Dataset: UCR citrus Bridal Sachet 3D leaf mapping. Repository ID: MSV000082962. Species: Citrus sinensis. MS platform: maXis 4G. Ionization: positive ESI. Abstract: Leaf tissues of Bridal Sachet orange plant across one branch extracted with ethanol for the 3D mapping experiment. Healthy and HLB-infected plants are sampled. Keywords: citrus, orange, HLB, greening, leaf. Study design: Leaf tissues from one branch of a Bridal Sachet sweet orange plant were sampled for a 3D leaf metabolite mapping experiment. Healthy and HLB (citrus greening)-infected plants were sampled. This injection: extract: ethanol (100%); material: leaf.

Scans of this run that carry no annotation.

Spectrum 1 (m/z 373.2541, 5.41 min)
[119.0834 1380]
[133.1001 920]
[135.0455 795]
[167.1424 879]
[229.1511 879]
[283.0726 1213]
[290.1352 879]
[303.1132 1088]
[311.0586 1004]
[328.8399 795]
[345.0605 795]
[364.0866 1130]
[371.2384 3598]
[373.2534 9999]

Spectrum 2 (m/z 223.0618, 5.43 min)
[114.9972 3086]
[115.0340 2469]
[130.9994 2839]
[137.0091 2715]
[149.0081 2346]
[153.0674 3332]
[155.0618 3210]
[173.0604 2469]
[181.9747 3332]
[207.0328 3703]
[209.0164 3086]
[210.0089 3457]
[211.0041 2346]
[223.0590 9999]

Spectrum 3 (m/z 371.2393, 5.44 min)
[197.0100 536]
[245.0644 599]
[248.2253 820]
[256.9017 631]
[258.9520 883]
[275.1135 536]
[278.9522 1199]
[285.0092 757]
[290.9338 757]
[298.9097 568]
[326.0201 915]
[343.0746 599]
[353.2440 568]
[371.2397 9999]

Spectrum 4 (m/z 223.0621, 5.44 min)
[115.0335 1803]
[133.0988 2049]
[137.0613 1885]
[149.0174 2376]
[167.0254 1885]
[167.1511 1639]
[169.0194 2295]
[180.9875 1639]
[190.9999 2049]
[191.9979 1394]
[207.0330 2295]
[209.0126 5082]
[216.9624 2622]
[223.0637 9999]

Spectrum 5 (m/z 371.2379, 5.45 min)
[89.0623 623]
[183.0267 401]
[234.9536 490]
[235.0460 446]
[286.0362 690]
[289.9842 512]
[295.0287 557]
[297.0136 468]
[297.0655 802]
[299.0630 490]
[325.1676 646]
[329.9715 713]
[353.2058 579]
[371.2393 9999]

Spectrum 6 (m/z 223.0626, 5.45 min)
[107.0603 1780]
[167.0234 2373]
[174.0137 1864]
[177.0035 1694]
[179.0700 3134]
[189.1630 1949]
[206.9570 1440]
[207.0360 2881]
[209.0112 8730]
[209.9919 1440]
[210.0088 1780]
[210.9999 1610]
[214.9453 2457]
[223.0605 9999]

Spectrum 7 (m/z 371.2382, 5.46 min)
[129.0495 422]
[189.9928 291]
[190.1199 306]
[196.8432 437]
[229.1622 349]
[243.1462 524]
[306.0943 422]
[320.1639 378]
[332.8741 335]
[338.0191 335]
[352.2799 437]
[360.0088 451]
[369.2154 553]
[371.2399 9999]

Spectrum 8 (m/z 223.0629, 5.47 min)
[102.0123 1605]
[139.0448 1975]
[147.1206 1975]
[162.9742 1543]
[191.9962 1666]
[196.9688 987]
[199.9630 1296]
[206.9746 2037]
[208.0342 2037]
[209.0162 1728]
[210.0154 1975]
[210.9354 1914]
[215.9846 1482]
[223.0651 9999]

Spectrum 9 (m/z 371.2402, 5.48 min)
[130.0578 535]
[174.0148 455]
[175.1498 455]
[202.0856 535]
[214.9533 594]
[218.9917 554]
[276.9064 436]
[280.9901 455]
[288.8737 594]
[317.1707 792]
[325.8215 495]
[351.2183 554]
[362.6709 455]
[371.2400 9999]

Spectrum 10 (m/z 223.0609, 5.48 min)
[151.0145 1387]
[155.9783 1980]
[165.1081 1485]
[191.0030 1683]
[206.1652 2573]
[206.2632 1980]
[208.0323 1584]
[209.0161 3464]
[210.0058 1387]
[220.9573 2376]
[223.0609 9999]

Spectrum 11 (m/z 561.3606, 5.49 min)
[117.0885 998]
[186.9930 781]
[289.0143 651]
[317.2315 564]
[330.1995 737]
[333.2364 564]
[391.1689 564]
[517.1838 521]
[527.5015 521]
[540.6147 564]
[542.2697 564]
[543.1074 586]
[559.3265 868]
[561.3582 9999]

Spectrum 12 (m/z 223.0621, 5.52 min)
[107.0783 8930]
[119.0491 6069]
[149.1289 5712]
[153.9768 7499]
[159.9582 5712]
[169.1199 7499]
[182.9409 7499]
[184.9899 6786]
[191.0060 9999]
[192.0010 7143]
[205.0930 8930]
[207.0351 6786]
[208.0269 5356]
[223.0648 8568]

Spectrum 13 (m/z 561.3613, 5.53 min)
[175.1282 264]
[184.9909 275]
[243.0939 253]
[300.9968 253]
[317.2129 286]
[370.8373 209]
[416.4233 220]
[428.7855 220]
[433.7883 264]
[478.5357 363]
[542.4095 286]
[549.2584 341]
[559.3456 1575]
[561.3595 9999]

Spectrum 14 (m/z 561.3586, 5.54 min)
[117.0878 754]
[175.1335 369]
[293.1294 385]
[347.2386 385]
[353.1294 722]
[377.0323 417]
[427.9991 465]
[447.2899 610]
[464.4867 770]
[491.3975 401]
[542.3553 449]
[558.4252 578]
[559.3451 594]
[561.3608 9999]

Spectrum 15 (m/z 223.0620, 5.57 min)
[139.0153 2179]
[149.0148 5639]
[150.0123 2820]
[155.9729 2820]
[162.1262 3462]
[182.9474 2051]
[207.1763 2820]
[208.1057 4101]
[209.0072 5512]
[209.0296 2435]
[210.9997 2820]
[216.9707 2435]
[223.0624 9999]

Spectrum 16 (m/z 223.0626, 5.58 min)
[159.9670 1759]
[171.0016 1944]
[179.0731 2778]
[180.9415 1573]
[180.9827 1482]
[186.9914 1573]
[189.1592 2037]
[191.0090 1666]
[200.9736 1573]
[208.0269 1852]
[209.0075 3147]
[221.1495 1111]
[223.0641 9999]

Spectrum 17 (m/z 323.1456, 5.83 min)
[121.0315 810]
[156.0917 845]
[169.0855 810]
[176.0007 878]
[194.9263 709]
[209.0481 439]
[233.1514 642]
[259.0470 642]
[285.1000 1081]
[305.0791 642]
[307.0847 642]
[323.1489 9999]

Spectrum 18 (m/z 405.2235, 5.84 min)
[125.0910 505]
[155.1055 577]
[173.1240 914]
[209.0687 577]
[209.0976 649]
[311.1701 505]
[324.9602 577]
[349.1718 553]
[367.1642 529]
[376.0946 673]
[389.2010 865]
[403.1207 553]
[403.1668 1034]
[405.2220 9999]

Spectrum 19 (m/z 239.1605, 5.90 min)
[93.0713 484]
[122.0728 969]
[133.0862 1072]
[139.0762 692]
[162.0395 1211]
[174.0522 692]
[196.9732 727]
[198.0079 761]
[205.0247 1142]
[205.0540 727]
[206.1122 1177]
[226.0436 1592]
[233.9803 900]
[239.1610 9999]

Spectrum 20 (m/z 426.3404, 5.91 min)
[101.0898 1134]
[117.0891 8554]
[175.1320 4982]
[217.1807 1134]
[221.0696 1272]
[233.1729 1719]
[291.2109 1753]
[302.9280 1203]
[329.0676 1993]
[330.0715 1340]
[336.8672 1203]
[409.3138 9999]
[410.3155 3986]
[426.3406 5190]

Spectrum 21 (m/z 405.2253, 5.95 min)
[259.1633 3186]
[260.0346 3186]
[261.0576 3077]
[267.0243 3077]
[269.1223 3077]
[276.8809 3077]
[332.0248 5822]
[347.0758 9999]
[362.0564 3077]
[373.0906 3955]
[375.0699 3515]
[388.1212 3624]
[397.1850 3296]
[405.2253 7472]

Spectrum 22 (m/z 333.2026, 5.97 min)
[142.9382 841]
[149.1278 871]
[191.9606 480]
[203.8723 721]
[215.0214 601]
[255.1181 751]
[262.9012 751]
[262.9971 511]
[276.9536 540]
[315.1286 781]
[331.2195 1592]
[333.2005 9999]

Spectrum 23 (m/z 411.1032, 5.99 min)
[117.0880 735]
[135.0771 1360]
[197.0386 1139]
[217.0217 992]
[266.9349 809]
[284.1788 735]
[289.0975 882]
[297.1571 1030]
[304.9520 735]
[311.1285 845]
[332.9220 772]
[376.0353 1030]
[389.9702 735]
[411.0974 9999]

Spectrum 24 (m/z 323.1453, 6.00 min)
[113.0983 868]
[157.0466 1074]
[249.0872 661]
[250.9359 744]
[270.9012 909]
[304.1788 744]
[316.0566 909]
[321.1474 992]
[321.1909 785]
[323.1458 9999]

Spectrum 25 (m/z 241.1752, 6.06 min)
[81.0310 9999]
[109.0607 1023]
[139.0245 1209]
[139.0735 4140]
[142.0589 2929]
[149.0062 1256]
[153.0871 4929]
[176.9466 1023]
[183.1303 3813]
[197.0333 1209]
[226.0480 1860]
[237.0531 1534]
[237.0919 1256]
[241.1767 3069]

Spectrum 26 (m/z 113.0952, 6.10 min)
[75.0446 321]
[90.9463 456]
[91.0114 422]
[95.0870 3935]
[113.0941 9999]

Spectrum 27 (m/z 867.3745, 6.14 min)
[120.0776 537]
[140.0681 537]
[300.0597 482]
[314.9813 537]
[437.1872 537]
[453.1128 778]
[453.1662 9999]
[454.1652 2463]
[455.1729 2463]
[462.5159 666]
[481.7479 704]
[717.3795 574]
[745.9569 537]
[834.3705 482]

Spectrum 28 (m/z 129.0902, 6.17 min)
[79.0534 1023]
[87.0850 1359]
[88.9533 354]
[96.0319 256]
[97.0649 6474]
[111.0385 630]
[111.0785 4841]
[125.9543 394]
[129.0885 9999]

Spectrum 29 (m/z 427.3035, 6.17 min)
[81.0308 2844]
[93.0268 586]
[94.0348 641]
[118.0490 892]
[126.0279 5649]
[137.0570 1701]
[139.0697 3515]
[156.0816 641]
[167.1016 2859]
[168.1113 502]
[182.0895 586]
[184.0638 669]
[225.1463 9999]
[226.1452 1185]

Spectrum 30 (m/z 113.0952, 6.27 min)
[93.0181 1010]
[113.0943 9999]

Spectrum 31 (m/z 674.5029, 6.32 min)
[115.0737 2140]
[117.0916 2878]
[159.0154 934]
[175.1332 4670]
[349.2575 2296]
[455.9714 1245]
[466.3232 1050]
[564.8008 1050]
[601.8605 934]
[657.4101 973]
[657.4792 3191]
[658.4804 2101]
[671.3370 973]
[674.5102 9999]

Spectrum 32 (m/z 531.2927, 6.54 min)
[87.0814 980]
[119.0511 1568]
[121.0663 1137]
[147.0788 1137]
[164.9361 941]
[165.0916 902]
[275.0070 1098]
[285.0857 1177]
[417.2099 941]
[425.9524 941]
[515.3691 3215]
[516.3657 1177]
[516.3997 941]
[531.2958 9999]

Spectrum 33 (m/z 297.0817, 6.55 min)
[151.0140 1260]
[207.0306 2900]
[209.0114 2824]
[213.9726 1297]
[225.0426 5649]
[226.0419 1297]
[227.0227 1335]
[263.1922 1221]
[266.9944 5000]
[270.0068 1297]
[281.0511 3130]
[283.0309 9999]
[284.0326 3510]
[285.0313 2252]

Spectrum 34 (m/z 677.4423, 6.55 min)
[133.0821 729]
[272.9495 695]
[371.0397 729]
[435.2445 833]
[437.1848 1180]
[446.9428 833]
[510.7266 903]
[556.1396 868]
[567.9858 833]
[570.3133 695]
[657.2775 798]
[666.7907 1042]
[674.4994 764]
[677.4432 9999]

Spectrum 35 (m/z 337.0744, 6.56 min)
[81.0710 254]
[184.8746 296]
[205.0905 349]
[231.0226 243]
[260.0434 285]
[265.1270 285]
[267.9938 243]
[279.0219 243]
[283.0373 285]
[284.0085 307]
[300.0110 243]
[301.0624 338]
[327.1439 328]
[337.0746 9999]

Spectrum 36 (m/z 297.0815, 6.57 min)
[190.9991 604]
[207.0311 604]
[209.0109 1421]
[225.0402 3764]
[227.0199 1155]
[228.9992 701]
[265.0206 1518]
[266.9973 5815]
[268.0001 826]
[281.0490 2646]
[282.0511 1562]
[283.0288 9999]
[284.0309 2397]
[297.0796 870]

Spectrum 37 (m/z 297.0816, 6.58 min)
[209.0090 1976]
[223.0267 1090]
[224.0271 988]
[225.0388 5707]
[226.0401 1839]
[248.9850 937]
[266.0190 1022]
[266.9987 7221]
[281.0494 6269]
[282.0549 1379]
[283.0301 9999]
[284.0281 1771]
[285.0231 1073]
[297.0791 2676]

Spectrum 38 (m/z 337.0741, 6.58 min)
[135.1277 247]
[196.0354 288]
[201.9101 298]
[202.1110 298]
[225.0555 247]
[226.0490 360]
[227.0600 319]
[227.1159 236]
[283.0309 278]
[297.0807 329]
[300.0659 401]
[301.0691 792]
[335.0652 565]
[337.0722 9999]

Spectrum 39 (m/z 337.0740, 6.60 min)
[111.0789 235]
[202.1062 235]
[219.1338 226]
[225.0337 226]
[233.0097 235]
[241.1200 289]
[249.0711 262]
[263.0092 235]
[267.1247 244]
[299.0562 289]
[305.2003 244]
[319.2863 244]
[320.9694 298]
[337.0731 9999]

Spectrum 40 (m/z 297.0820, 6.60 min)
[204.9274 2314]
[209.0090 4628]
[225.0471 4545]
[227.0214 2066]
[232.9291 3305]
[248.9959 2066]
[249.0708 2231]
[265.0201 1983]
[267.0005 9999]
[278.0134 2644]
[281.0458 8344]
[282.0515 4792]
[283.0351 9833]
[284.0360 4462]

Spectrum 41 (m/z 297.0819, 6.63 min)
[119.0790 3610]
[167.0034 3332]
[174.0715 4721]
[185.0796 4028]
[202.1051 3056]
[220.1797 4443]
[225.0428 9999]
[237.2178 2778]
[260.1523 3750]
[262.9942 3056]
[265.0089 3056]
[279.2297 4582]
[295.0342 4582]
[295.1137 3332]

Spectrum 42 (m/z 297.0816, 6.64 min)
[84.9591 4565]
[85.1090 6957]
[133.0677 9999]
[133.1039 5000]
[167.0748 7392]
[168.0731 5219]
[176.9794 6957]
[206.9038 5000]
[226.0453 5869]
[228.0211 5219]
[267.0020 6523]
[278.2280 5219]
[279.2312 5869]
[282.0546 5219]

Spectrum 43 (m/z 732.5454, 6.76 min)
[80.9554 4204]
[89.0636 3479]
[109.0651 5073]
[115.0801 3623]
[175.1290 5795]
[207.1244 3479]
[350.2671 4057]
[408.0846 3479]
[513.1132 3623]
[541.4238 4492]
[653.7508 5654]
[715.5268 5219]
[730.0825 4057]
[732.5522 9999]

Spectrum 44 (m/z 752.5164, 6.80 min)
[133.0887 1321]
[199.0739 1933]
[213.1083 1132]
[233.1981 1368]
[234.1945 1321]
[274.8810 1273]
[386.9258 1273]
[562.1303 1462]
[596.7670 1226]
[657.2235 1415]
[673.6202 1368]
[736.4951 1415]
[750.3717 1226]
[752.5186 9999]

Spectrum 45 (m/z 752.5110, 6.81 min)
[96.1215 2857]
[133.0553 3124]
[133.0822 9999]
[134.0871 2232]
[177.1113 4106]
[185.0828 2500]
[294.1246 2500]
[375.2411 2769]
[512.3508 2589]
[571.4203 2322]
[587.3729 2410]
[619.5352 2410]
[735.4819 4376]
[736.4948 3750]

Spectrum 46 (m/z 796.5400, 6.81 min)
[87.0394 1137]
[89.0574 2157]
[124.0443 1333]
[133.0867 2863]
[150.0817 1294]
[277.2134 1137]
[312.8748 1059]
[365.0081 1177]
[378.1869 1059]
[564.8632 1098]
[779.5487 1608]
[780.5267 1608]
[793.4234 1372]
[796.5436 9999]

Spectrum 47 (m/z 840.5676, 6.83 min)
[131.0738 670]
[133.0851 2551]
[177.1132 1031]
[223.1674 696]
[301.1596 748]
[388.1085 748]
[479.0644 773]
[513.1588 644]
[727.4127 1005]
[820.2725 799]
[823.5443 1417]
[824.5553 825]
[837.4656 1315]
[840.5666 9999]

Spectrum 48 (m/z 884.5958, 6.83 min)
[89.0621 1501]
[121.0744 1305]
[133.0864 1976]
[219.1100 1146]
[233.1864 988]
[235.0060 1067]
[328.8557 1028]
[380.0770 1106]
[561.3773 1028]
[649.3093 1106]
[762.5042 1028]
[771.9612 1186]
[836.9083 1265]
[884.5953 9999]

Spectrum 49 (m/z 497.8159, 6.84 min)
[87.0415 2109]
[89.0599 8739]
[133.0851 9999]
[166.0875 2380]
[177.1121 3366]
[191.1084 2007]
[210.1166 3164]
[221.1363 4558]
[254.1384 2109]
[304.1880 2414]
[348.2194 2041]
[486.8220 2210]
[489.3148 2245]
[489.8031 5273]

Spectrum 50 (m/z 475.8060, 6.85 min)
[89.0593 4909]
[133.0839 4636]
[177.0844 3545]
[177.1083 6635]
[188.1030 4455]
[199.1221 5634]
[221.1389 3364]
[254.1468 4455]
[348.2173 9999]
[348.7207 4455]
[428.0876 3364]
[437.2613 3454]
[465.3209 4455]
[467.7961 3818]

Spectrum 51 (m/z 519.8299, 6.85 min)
[89.0607 8651]
[133.0880 9999]
[177.1091 6581]
[188.1010 5078]
[221.1416 6581]
[255.1423 3056]
[276.1577 5234]
[304.2014 3315]
[326.7067 2539]
[348.7206 3574]
[351.1925 3366]
[371.2273 2486]
[511.3077 2539]
[511.8142 3886]

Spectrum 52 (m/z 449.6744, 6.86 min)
[84.0451 4047]
[130.0501 6425]
[238.0875 776]
[243.0437 894]
[252.0938 706]
[259.1032 753]
[289.0450 729]
[403.0482 706]
[412.1516 1224]
[412.6526 1224]
[429.2362 941]
[442.1666 965]
[447.7470 776]
[449.6770 9999]

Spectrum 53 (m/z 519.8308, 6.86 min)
[89.0626 5327]
[133.0844 9833]
[147.0871 3115]
[155.0972 3852]
[177.1115 9999]
[196.1461 5410]
[221.1364 6723]
[243.1517 7704]
[276.1477 3689]
[348.2210 3278]
[426.9942 3278]
[481.2664 3769]
[498.4923 4509]
[507.5055 4589]

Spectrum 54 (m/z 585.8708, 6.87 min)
[89.0615 5512]
[133.0839 7792]
[177.1092 9999]
[188.1076 7280]
[191.0990 3015]
[221.1384 6396]
[274.1839 4558]
[276.1570 3603]
[296.1947 5366]
[415.2476 3457]
[566.8813 3015]
[569.3148 3823]
[574.8942 4558]
[583.3810 3969]

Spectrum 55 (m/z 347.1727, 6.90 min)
[81.0330 1027]
[133.0889 788]
[135.0052 685]
[156.0330 1369]
[220.0616 1404]
[228.0562 822]
[242.7928 890]
[247.9762 993]
[275.1448 1233]
[290.0045 925]
[304.9748 788]
[327.1976 1438]
[328.0585 788]
[347.1727 9999]

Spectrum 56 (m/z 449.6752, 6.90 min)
[84.0444 3935]
[102.0549 2214]
[130.0471 3607]
[144.0322 2542]
[146.0922 2214]
[153.0651 1967]
[177.1013 2787]
[207.0993 2787]
[255.1529 2296]
[355.2681 2542]
[381.8833 2378]
[431.1323 2542]
[447.1578 2378]
[449.6711 9999]

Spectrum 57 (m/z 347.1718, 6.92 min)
[93.0688 845]
[97.0278 627]
[149.0116 599]
[158.9980 763]
[198.9857 681]
[204.9994 899]
[228.0526 872]
[288.2292 845]
[291.1911 709]
[298.1470 926]
[302.1145 899]
[303.0431 654]
[312.2929 845]
[347.1694 9999]

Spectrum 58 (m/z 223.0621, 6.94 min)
[111.0538 8437]
[130.9937 3750]
[169.1223 9999]
[184.9660 4375]
[194.0868 7812]
[194.9900 9999]
[207.0338 7812]
[223.0604 7187]

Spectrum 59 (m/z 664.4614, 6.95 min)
[133.0839 1561]
[137.0867 1227]
[149.0130 1041]
[155.0852 1152]
[209.1218 1450]
[233.1220 1227]
[233.1903 1263]
[309.1973 1376]
[377.0981 1301]
[478.4511 1301]
[501.9650 1152]
[535.3041 1078]
[644.9197 1301]
[664.4604 9999]

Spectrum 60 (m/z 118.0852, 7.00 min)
[76.9311 1578]
[84.9384 1228]
[118.0857 9999]

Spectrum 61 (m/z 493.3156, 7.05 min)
[191.1163 1261]
[253.1169 1092]
[336.8789 798]
[348.9309 924]
[399.4813 924]
[412.0631 1302]
[419.8846 1344]
[421.2007 966]
[427.5121 1387]
[441.0266 966]
[454.2832 840]
[463.0672 1092]
[474.3345 924]
[493.3119 9999]

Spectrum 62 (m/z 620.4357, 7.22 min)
[103.0438 1313]
[177.1098 1788]
[233.1575 1095]
[233.1894 2153]
[247.1630 1058]
[277.2146 1350]
[283.1761 1058]
[320.2359 1095]
[322.2563 1095]
[491.2742 1022]
[603.4046 4453]
[604.4102 1496]
[618.3592 1204]
[620.4426 9999]

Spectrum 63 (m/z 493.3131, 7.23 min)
[89.0581 1009]
[115.0688 788]
[184.0771 1262]
[226.9630 788]
[240.9463 978]
[279.2121 851]
[281.0911 788]
[381.1920 915]
[397.2126 788]
[431.7615 1009]
[437.9720 820]
[469.5009 1356]
[470.9262 851]
[493.3139 9999]

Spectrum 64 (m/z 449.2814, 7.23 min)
[163.1123 793]
[219.0320 1507]
[267.1113 992]
[313.1836 833]
[328.7537 992]
[350.1760 1190]
[376.9608 833]
[403.7038 952]
[421.2260 1150]
[431.1667 912]
[431.3024 1031]
[447.1826 1389]
[447.2708 912]
[449.2840 9999]

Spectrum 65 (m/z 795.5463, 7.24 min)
[90.9774 606]
[117.0966 382]
[166.0781 395]
[233.1874 580]
[234.1872 422]
[268.1700 474]
[313.2773 382]
[466.2093 448]
[779.4965 487]
[791.4104 962]
[791.5795 975]
[792.4240 1265]
[792.5920 408]
[795.5447 9999]

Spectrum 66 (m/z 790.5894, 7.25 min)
[89.0566 3303]
[117.0915 3852]
[207.1366 2661]
[275.2043 2844]
[317.9614 3486]
[396.4888 3210]
[411.2768 3027]
[465.2060 4128]
[582.1616 3210]
[705.3479 3945]
[718.1055 2477]
[774.5864 2934]
[779.5187 3669]
[790.5909 9999]

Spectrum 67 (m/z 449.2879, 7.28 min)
[123.0837 870]
[141.0504 870]
[199.0636 1123]
[229.0567 870]
[234.0844 1268]
[265.2170 1087]
[281.1952 942]
[327.1853 978]
[346.2187 797]
[383.3398 978]
[397.0518 1014]
[400.2090 833]
[447.2707 1485]
[449.2927 9999]

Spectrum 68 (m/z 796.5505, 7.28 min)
[167.1077 1156]
[177.1142 938]
[178.9503 938]
[219.0934 938]
[241.0303 1047]
[270.1179 975]
[355.1531 938]
[366.0892 1119]
[576.9622 975]
[654.0516 1047]
[792.4389 1119]
[792.5583 938]
[792.5899 1372]
[796.5500 9999]

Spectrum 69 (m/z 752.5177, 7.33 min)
[89.0607 2433]
[123.1122 1261]
[181.9842 1126]
[195.1364 1216]
[233.1837 2658]
[239.0355 1577]
[243.1436 1306]
[367.1049 1126]
[554.8547 1577]
[595.3230 1171]
[735.4473 1351]
[736.4897 1532]
[737.4919 1577]
[752.5223 9999]

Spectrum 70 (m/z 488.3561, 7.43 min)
[89.0619 1243]
[121.0639 973]
[133.0870 3000]
[165.0836 946]
[232.1308 973]
[274.9124 810]
[321.2349 1054]
[359.2088 6542]
[360.2055 892]
[395.0339 810]
[431.7596 946]
[471.3320 9999]
[472.3368 1649]
[473.3247 1027]

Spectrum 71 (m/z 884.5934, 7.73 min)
[147.0787 985]
[175.0936 808]
[177.1153 1490]
[199.0972 934]
[215.0866 783]
[233.1962 909]
[277.2292 833]
[313.2722 757]
[335.2553 884]
[362.2538 757]
[618.7192 833]
[867.5745 1338]
[882.5750 783]
[884.5955 9999]

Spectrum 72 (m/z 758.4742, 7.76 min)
[171.0607 527]
[202.0704 332]
[273.1378 324]
[333.2346 421]
[347.1618 494]
[375.1989 389]
[387.2326 389]
[401.3208 340]
[435.2147 324]
[633.2403 381]
[754.5219 891]
[755.5206 616]
[756.4058 349]
[758.4717 9999]

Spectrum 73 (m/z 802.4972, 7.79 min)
[147.0803 746]
[199.0961 477]
[213.0966 342]
[232.1762 404]
[271.1492 355]
[288.1502 477]
[479.2633 404]
[523.2664 379]
[650.5322 404]
[757.4454 355]
[798.5464 1369]
[799.2721 355]
[799.5525 1235]
[802.5008 9999]

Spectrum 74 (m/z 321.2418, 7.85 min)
[121.0919 1146]
[145.0506 1146]
[150.1009 1278]
[189.1230 1146]
[219.1723 1101]
[266.9920 2951]
[275.2002 4008]
[277.2287 1938]
[281.0503 1233]
[293.9615 1542]
[299.0616 9999]
[300.0616 1586]
[303.2362 1629]
[321.2412 3171]

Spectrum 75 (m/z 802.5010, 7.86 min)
[89.0588 810]
[171.0637 628]
[172.0613 447]
[302.9485 475]
[331.1720 475]
[347.1910 517]
[361.2411 545]
[535.2026 517]
[567.2802 671]
[635.1388 517]
[730.1344 405]
[798.5492 1886]
[799.1667 419]
[802.4969 9999]

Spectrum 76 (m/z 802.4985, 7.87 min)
[121.0767 647]
[133.0831 526]
[171.0659 552]
[194.1394 485]
[199.0962 579]
[233.1872 539]
[246.1071 526]
[278.2105 661]
[287.1432 809]
[303.1387 539]
[508.2165 485]
[567.2907 566]
[798.5545 1335]
[802.5015 9999]

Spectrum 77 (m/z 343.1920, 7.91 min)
[91.0540 766]
[133.1038 881]
[165.1096 1188]
[178.9328 804]
[248.0567 1571]
[252.9442 958]
[297.2368 1379]
[301.1481 881]
[321.0972 651]
[322.1253 613]
[323.0092 651]
[343.1948 9999]

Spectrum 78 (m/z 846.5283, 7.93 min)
[157.0497 757]
[233.1956 817]
[234.1903 557]
[243.1196 657]
[287.1439 1473]
[428.0692 557]
[507.2725 597]
[529.8934 637]
[729.3959 617]
[808.0230 1274]
[842.5765 1473]
[843.4922 637]
[843.5782 956]
[846.5258 9999]

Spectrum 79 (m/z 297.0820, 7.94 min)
[191.0022 1589]
[197.9119 1435]
[207.1125 1384]
[209.0115 4460]
[212.0315 1692]
[225.0423 2051]
[240.1083 1435]
[249.9949 1794]
[250.9821 1435]
[260.0215 1487]
[266.9980 9999]
[268.0104 1794]
[283.0239 6972]
[284.0256 1846]

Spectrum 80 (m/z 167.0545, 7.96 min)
[84.9582 2507]
[102.9667 1051]
[125.9939 889]
[138.9944 458]
[143.9960 323]
[149.0219 539]
[149.0408 2102]
[151.0144 512]
[152.0303 350]
[162.0021 404]
[167.0542 9999]

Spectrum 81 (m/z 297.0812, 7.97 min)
[93.0547 2195]
[147.1156 1647]
[225.0478 4938]
[248.9847 2317]
[260.0114 1769]
[262.9038 2622]
[267.0002 5732]
[268.9918 1708]
[270.9098 2012]
[271.2787 1708]
[281.0523 5000]
[283.0298 9999]
[283.0714 1889]
[297.0805 4328]

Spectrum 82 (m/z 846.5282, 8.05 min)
[170.9918 917]
[175.1203 1223]
[211.1313 917]
[243.1144 917]
[313.2758 1101]
[348.1733 1009]
[485.3763 1162]
[524.3972 1743]
[667.4224 1009]
[668.4427 1559]
[677.2571 1467]
[808.0087 2049]
[842.5764 3334]
[846.5238 9999]

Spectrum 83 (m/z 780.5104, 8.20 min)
[119.0492 1805]
[133.0855 1204]
[158.0751 1103]
[165.0942 1103]
[175.0972 2040]
[271.1279 1103]
[277.2145 2507]
[278.2087 1171]
[362.2397 1037]
[421.0668 1204]
[708.2609 1103]
[777.4215 1037]
[777.4986 1037]
[780.5084 9999]

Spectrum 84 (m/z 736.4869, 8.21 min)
[89.0567 738]
[133.0869 2519]
[165.0906 562]
[177.1095 803]
[228.0866 626]
[233.1893 2007]
[271.1158 498]
[277.2193 1059]
[283.1723 498]
[309.1983 562]
[553.4752 482]
[623.3654 482]
[638.2397 610]
[736.4843 9999]

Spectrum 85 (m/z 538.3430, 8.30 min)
[79.0525 293]
[127.0259 270]
[158.9953 282]
[188.0651 282]
[199.0905 575]
[239.1518 304]
[257.1881 282]
[287.1490 394]
[361.1937 372]
[419.0553 270]
[438.2865 372]
[518.3951 451]
[530.8404 417]
[538.3442 9999]

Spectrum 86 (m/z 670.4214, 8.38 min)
[89.0578 547]
[133.0842 657]
[177.1069 635]
[199.0980 361]
[213.2168 536]
[232.1071 493]
[271.1494 427]
[301.2724 405]
[391.1871 383]
[597.3221 591]
[601.3570 383]
[666.4192 383]
[667.4709 679]
[670.4205 9999]

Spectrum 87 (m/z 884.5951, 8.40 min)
[89.0585 1262]
[121.0643 1086]
[135.0578 757]
[148.0899 808]
[185.0485 1061]
[259.2049 934]
[277.2097 1767]
[313.2707 2046]
[351.3185 757]
[479.2343 859]
[717.0308 985]
[723.4785 1086]
[867.5724 934]
[884.5966 9999]

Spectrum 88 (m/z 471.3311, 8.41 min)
[89.0608 5429]
[121.0624 3794]
[133.0840 9740]
[165.0901 8534]
[177.1123 6035]
[233.1839 5605]
[277.2138 7070]
[315.1840 4826]
[359.2050 7411]
[403.1201 3276]
[451.3629 9999]
[452.3682 8534]
[469.4105 3361]
[471.3242 9828]

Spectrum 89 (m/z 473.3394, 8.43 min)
[89.0597 646]
[121.0646 238]
[133.0867 255]
[165.0878 399]
[209.1152 166]
[233.1896 297]
[277.2168 217]
[315.1874 391]
[326.2089 208]
[359.2034 429]
[409.2446 191]
[427.3069 289]
[471.3332 518]
[473.3439 9999]

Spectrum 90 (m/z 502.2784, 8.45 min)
[120.0655 2534]
[247.0833 2888]
[277.2211 2534]
[293.1276 2324]
[367.1712 4155]
[374.1620 9647]
[374.6668 3169]
[385.1724 2888]
[401.1241 2534]
[421.2519 2394]
[452.2480 2324]
[460.2221 3169]
[500.3036 4084]
[502.2794 9999]

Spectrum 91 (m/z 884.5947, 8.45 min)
[131.0683 993]
[133.0843 1383]
[149.1268 1205]
[190.1359 1135]
[233.1860 1666]
[277.2188 1525]
[321.1288 1064]
[354.8450 1631]
[451.1750 1205]
[469.3029 1312]
[541.3903 1737]
[542.3839 1383]
[868.5248 1099]
[884.5967 9999]
